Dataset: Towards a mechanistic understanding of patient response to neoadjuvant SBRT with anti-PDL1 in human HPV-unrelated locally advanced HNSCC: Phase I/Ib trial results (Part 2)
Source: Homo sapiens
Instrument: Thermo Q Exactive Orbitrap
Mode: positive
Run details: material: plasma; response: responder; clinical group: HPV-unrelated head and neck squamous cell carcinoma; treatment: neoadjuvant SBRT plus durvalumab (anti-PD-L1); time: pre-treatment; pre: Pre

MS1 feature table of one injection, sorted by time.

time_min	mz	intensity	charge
0.84	159.013	7.3e4	-
0.84	152.939	5.0e4	-
0.84	233.982	3.9e4	-
0.85	510.861	1.1e5	-
0.85	179.093	3.8e4	-
0.85	169.036	3.9e5	-
0.85	325.006	6.7e4	-
0.86	285.984	4.7e4	-
0.86	150.058	4.4e5	-
0.86	137.046	2.9e5	-
0.86	615.034	2.8e5	1
0.86	415.964	1.2e5	-
0.86	535.948	9.3e4	-
0.86	380.010	8.7e4	-
0.86	354.011	6.9e4	-
0.86	656.988	6.2e4	-
0.86	158.118	5.7e4	-
0.86	326.004	4.9e4	-
0.86	100.087	3.8e4	-
0.86	118.050	3.6e4	-
0.87	634.006	3.9e5	1
0.87	393.982	3.5e5	1
0.87	633.007	3.1e5	-
0.87	68.997	2.2e5	-
0.87	469.999	2.1e5	1
0.87	212.008	2.0e5	-
0.87	451.988	1.9e5	-
0.87	631.007	1.8e5	-
0.87	621.004	1.6e5	1
0.87	488.879	1.6e5	-
0.87	171.029	1.6e5	-
0.87	763.828	1.4e5	-
0.87	308.020	1.4e5	-
0.87	539.955	1.3e5	1
0.87	538.957	1.3e5	-
0.87	143.034	1.2e5	-
0.87	152.034	1.2e5	-
0.87	192.068	1.2e5	-
0.87	426.982	1.2e5	-
0.87	125.023	1.2e5	-
0.87	133.032	1.1e5	-
0.87	235.092	1.1e5	-
0.87	229.155	1.1e5	-
0.87	446.003	1.1e5	-
0.87	119.049	1.0e5	-
0.87	349.017	9.7e4	-
0.87	180.029	8.3e4	-
0.87	629.997	8.0e4	-
0.87	446.973	7.6e4	-
0.87	347.928	7.3e4	-
0.87	536.956	6.8e4	-
0.87	647.026	6.4e4	-
0.87	526.954	6.4e4	-
0.87	220.993	6.1e4	-
0.87	189.039	6.0e4	-
0.87	839.052	5.8e4	-
0.87	340.981	5.6e4	-
0.87	114.055	5.4e4	-
0.87	235.071	4.3e4	-
0.87	702.888	3.9e4	-
0.87	830.791	3.9e4	-
0.88	335.977	3.3e5	1
0.88	177.102	2.8e5	-
0.88	328.983	2.6e5	1
0.88	219.047	2.4e5	-
0.88	433.978	2.4e5	1
0.88	123.044	2.2e5	-
0.88	305.967	2.1e5	-
0.88	211.058	2.0e5	-
0.88	87.007	1.6e5	-
0.88	322.076	1.5e5	-
0.88	338.985	1.4e5	-
0.88	280.162	1.4e5	-
0.88	350.015	1.3e5	-
0.88	427.981	1.2e5	-
0.88	148.097	1.1e5	-
0.88	199.042	1.0e5	-
0.88	229.011	8.4e4	-
0.88	374.108	8.0e4	-
0.88	538.035	7.7e4	-
0.88	132.066	7.5e4	-
0.88	599.057	6.5e4	-
0.88	475.946	6.1e4	-
0.88	120.102	5.8e4	-
0.88	144.066	5.5e4	-
0.88	295.974	4.5e4	-
0.88	207.050	4.3e4	-
0.88	417.014	4.2e4	-
0.88	188.055	3.9e4	-
0.88	351.012	3.9e4	-
0.88	686.917	3.8e4	-
0.88	356.009	3.7e4	-
0.88	127.039	3.6e4	-
0.88	674.809	3.3e4	-
0.88	307.024	1.5e5	-
0.88	651.981	8.2e4	-
0.88	294.959	7.3e4	-
0.88	245.980	7.2e4	-
0.88	288.983	6.3e4	-
0.88	304.983	5.5e4	-
